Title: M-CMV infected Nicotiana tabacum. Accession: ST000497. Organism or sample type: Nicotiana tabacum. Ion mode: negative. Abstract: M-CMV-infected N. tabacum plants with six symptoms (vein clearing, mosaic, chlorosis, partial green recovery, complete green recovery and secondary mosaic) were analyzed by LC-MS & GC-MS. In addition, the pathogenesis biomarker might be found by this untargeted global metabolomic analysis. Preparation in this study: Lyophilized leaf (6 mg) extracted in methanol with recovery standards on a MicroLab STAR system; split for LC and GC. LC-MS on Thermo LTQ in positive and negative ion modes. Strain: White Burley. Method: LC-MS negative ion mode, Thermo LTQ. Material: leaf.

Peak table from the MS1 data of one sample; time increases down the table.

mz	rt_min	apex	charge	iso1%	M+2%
321.0	0.71	5.1e3	-	-	-
378.9	0.71	4.5e3	-	-	-
128.1	0.71	4.5e3	-	-	-
177.1	0.71	3.6e3	-	-	-
300.0	0.71	2.6e3	-	-	-
495.9	0.71	1.9e3	-	-	-
315.0	0.71	1.9e3	-	-	-
273.0	0.71	1.8e3	-	-	-
444.9	0.71	1.8e3	-	-	-
581.8	0.71	1.8e3	-	-	-
419.1	0.71	1.7e3	-	-	-
577.9	0.71	1.6e3	-	-	-
236.2	0.71	1.5e3	-	-	-
513.0	0.71	1.5e3	-	-	-
540.8	0.71	1.4e3	-	-	-
194.1	0.71	1.3e3	-	-	-
252.1	0.71	1.2e3	-	-	-
648.4	0.71	1.1e3	-	-	-
314.1	0.71	1.0e3	-	-	-
547.0	0.71	9.5e2	-	-	-
154.1	0.72	3.1e3	-	-	-
317.0	0.72	3.1e3	-	-	-
555.9	0.72	1.8e3	-	-	-
274.1	0.72	1.6e3	-	-	-
258.1	0.72	1.5e3	-	-	-
463.1	0.72	1.5e3	-	-	-
398.0	0.72	1.4e3	-	-	-
141.1	0.72	1.4e3	-	-	-
576.8	0.72	1.4e3	-	-	-
435.9	0.72	1.3e3	-	-	-
726.0	0.72	9.3e2	-	-	-
88.2	0.73	5.3e3	-	-	-
170.1	0.73	3.2e3	-	-	-
159.1	0.73	2.9e3	-	-	-
155.1	0.73	2.0e3	-	-	-
200.2	0.73	1.9e3	-	-	-
480.9	0.73	1.9e3	-	-	-
307.1	0.73	1.7e3	-	-	-
501.0	0.73	1.4e3	-	-	-
477.2	0.73	1.3e3	-	-	-
109.0	0.73	1.2e3	-	-	-
354.1	0.74	4.5e3	-	-	-
398.8	0.74	3.1e3	-	-	-
153.1	0.74	2.9e3	-	-	-
356.2	0.74	2.6e3	-	-	-
377.0	0.74	2.2e3	-	-	-
539.0	0.74	1.9e3	-	-	-
378.2	0.74	1.9e3	-	-	-
473.1	0.74	1.8e3	-	-	-
311.1	0.74	1.8e3	-	-	-
374.8	0.74	1.7e3	-	-	-
516.3	0.74	1.5e3	-	-	-
361.8	0.74	1.5e3	-	-	-
190.2	0.74	1.3e3	-	-	-
429.0	0.74	1.3e3	-	-	-
295.0	0.74	1.3e3	-	-	-
578.3	0.74	1.3e3	-	-	-
514.9	0.74	1.3e3	-	-	-
502.2	0.74	1.1e3	-	-	-
511.9	0.74	1.1e3	-	-	-
296.9	0.74	2.3e3	-	-	-
344.9	0.74	2.2e3	-	-	-
418.3	0.74	2.1e3	-	-	-
357.1	0.74	2.0e3	-	-	-
282.4	0.74	1.9e3	-	-	-
536.2	0.74	1.8e3	-	-	-
290.1	0.74	1.7e3	-	-	-
521.1	0.74	1.7e3	-	-	-
640.1	0.74	1.5e3	-	-	-
594.9	0.74	1.3e3	-	-	-
555.1	0.74	1.2e3	-	-	-
772.4	0.74	1.2e3	-	-	-
467.9	0.74	1.2e3	-	-	-
486.6	0.74	1.0e3	-	-	-
574.9	0.74	1.0e3	-	-	-
492.8	0.75	3.7e3	-	-	-
451.2	0.75	3.6e3	-	-	-
508.8	0.75	3.2e3	1	37	-
499.0	0.75	2.8e3	-	-	-
549.1	0.75	2.7e3	1	36	-
495.0	0.75	2.5e3	-	-	-
536.9	0.75	2.3e3	-	-	-
392.2	0.75	2.1e3	-	-	-
527.1	0.75	2.0e3	-	-	-
553.9	0.75	1.9e3	-	-	-
352.3	0.75	1.9e3	-	-	-
633.0	0.75	1.9e3	-	-	-
483.0	0.75	1.6e3	-	-	-
593.1	0.75	1.5e3	-	-	-
690.7	0.75	1.5e3	-	-	-
533.0	0.75	1.5e3	-	-	-
678.2	0.75	1.3e3	-	-	-
590.2	0.75	1.2e3	-	-	-
753.1	0.75	1.2e3	-	-	-
677.1	0.75	1.2e3	-	-	-
636.4	0.75	1.2e3	-	-	-
609.8	0.75	1.0e3	-	-	-
663.0	0.75	8.8e2	-	-	-
618.2	0.75	8.3e2	-	-	-
622.7	0.75	8.2e2	-	-	-
